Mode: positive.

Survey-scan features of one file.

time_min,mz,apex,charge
16.54,101.070,2.1e2,-
16.68,391.285,9.7e1,1
16.77,610.189,7.9e1,1
16.78,610.181,6.1e1,-
16.85,102.089,2.8e1,-
16.95,536.167,1.2e2,1
17.00,338.340,8.5e1,1
17.02,338.344,1.2e2,1
17.02,228.194,5.7e1,-
17.26,149.933,2.1e1,-
17.28,102.095,2.5e1,-
17.60,102.091,7.3e1,-
17.60,102.128,5.2e1,1
17.62,112.087,3.0e1,-
17.72,226.952,7.5e1,-
17.72,430.916,3.7e1,-
17.75,446.888,2.8e1,-
17.77,174.941,2.6e1,-
17.82,100.508,6.9e2,-
17.82,115.963,5.0e2,-
17.82,139.989,3.4e2,-
17.82,117.961,2.8e2,-
17.82,138.979,2.5e2,-
17.82,101.509,1.6e2,-
17.82,144.976,1.5e2,-
17.82,101.012,1.2e2,-
17.82,406.803,5.8e1,-
17.82,188.982,4.5e1,-
17.82,102.508,4.3e1,-
17.84,111.018,2.6e2,-
17.84,182.964,2.1e2,1
17.84,154.968,1.6e2,-
17.84,100.013,1.2e2,-
17.84,112.017,1.1e2,-
17.84,260.884,5.5e1,-
17.84,109.969,4.2e1,-
17.84,111.521,3.6e1,-
17.84,155.970,3.5e1,-
17.85,140.954,1.9e2,-
17.85,137.966,1.5e2,-
17.85,223.989,6.1e1,-
17.85,299.890,5.4e1,-
17.87,124.958,4.2e1,-
17.87,225.888,3.0e1,-
17.87,268.890,2.5e1,-
17.89,270.887,5.4e1,-
17.89,100.958,2.6e1,-
17.89,158.002,2.6e1,-
17.89,204.966,2.3e1,-
17.89,103.959,2.3e1,-
17.90,112.958,9.9e1,-
17.90,142.964,8.6e1,-
17.90,263.868,7.2e1,-
17.90,111.971,5.2e1,-
17.90,126.969,3.8e1,-
17.90,363.795,2.8e1,-
17.90,110.974,2.8e1,-
17.90,131.975,2.6e1,-
17.92,141.958,5.1e2,-
17.92,304.888,8.2e1,-
17.92,139.964,4.7e1,-
17.92,241.885,2.4e1,-
17.94,186.958,2.6e2,-
17.94,246.865,1.0e2,-
17.96,113.962,4.3e2,-
17.96,258.883,1.3e2,-
17.96,128.952,1.1e2,-
17.96,114.969,1.1e2,-
17.96,159.967,8.3e1,-
17.96,260.878,6.4e1,-
17.96,156.971,5.6e1,-
17.96,410.781,4.6e1,-
17.96,525.694,4.2e1,-
17.96,451.785,4.0e1,-
17.97,158.960,4.7e2,-
17.97,303.881,1.4e2,-
17.97,408.786,9.5e1,-
17.97,262.859,5.4e1,-
17.97,494.812,3.3e1,-
17.97,136.460,3.3e1,-
17.97,640.620,2.5e1,-
17.97,522.679,2.4e1,-
17.99,453.782,1.1e2,-
17.99,140.990,7.9e1,-
17.99,480.700,4.8e1,-
17.99,447.768,3.4e1,-
17.99,402.762,3.1e1,-
17.99,412.784,2.8e1,-
18.01,117.936,8.1e1,-
18.01,287.892,6.4e1,-
18.01,149.954,3.6e1,-
18.01,185.984,3.3e1,-
18.01,407.753,3.0e1,-
18.01,639.603,2.1e1,-
18.02,130.967,1.1e2,-
18.02,304.855,1.0e2,-
18.02,145.931,8.9e1,-
18.02,300.862,5.8e1,-
18.02,443.762,4.7e1,-
18.02,257.853,4.4e1,-
18.02,441.763,3.2e1,-
18.02,519.671,2.5e1,-
18.02,638.599,2.4e1,-
18.02,155.002,2.2e1,-
18.04,302.853,7.4e1,-
18.04,287.887,6.4e1,-
18.04,478.684,3.8e1,-
18.04,272.866,2.3e1,-
18.06,298.851,6.3e1,-
18.06,289.887,3.2e1,-
18.06,549.649,2.2e1,-
18.06,142.995,2.2e1,-
18.07,444.771,3.0e1,-
18.07,255.854,2.8e1,-
18.07,438.758,2.3e1,-
18.07,437.751,2.2e1,-
18.07,399.752,2.1e1,-
18.09,301.853,6.1e1,-
18.09,442.759,3.7e1,-
18.11,156.967,3.1e1,-
18.19,184.987,7.4e1,-
18.21,257.856,3.2e1,-
18.23,142.962,2.7e1,-
18.26,259.854,3.9e1,-
18.28,403.746,2.4e1,-
18.40,182.970,3.5e1,-
18.40,117.959,2.4e1,-
18.50,142.991,3.1e1,-
18.53,139.990,3.9e1,-
18.64,182.966,3.1e1,-
18.64,142.964,2.2e1,-
18.65,154.968,3.7e1,-
18.77,297.083,2.3e1,-
18.81,115.965,2.4e1,-
18.86,114.962,3.9e1,-
18.92,297.079,2.4e1,-
18.99,186.962,8.1e1,-
19.03,146.954,2.1e1,-
19.16,182.962,2.6e1,-
19.25,145.930,4.8e1,-
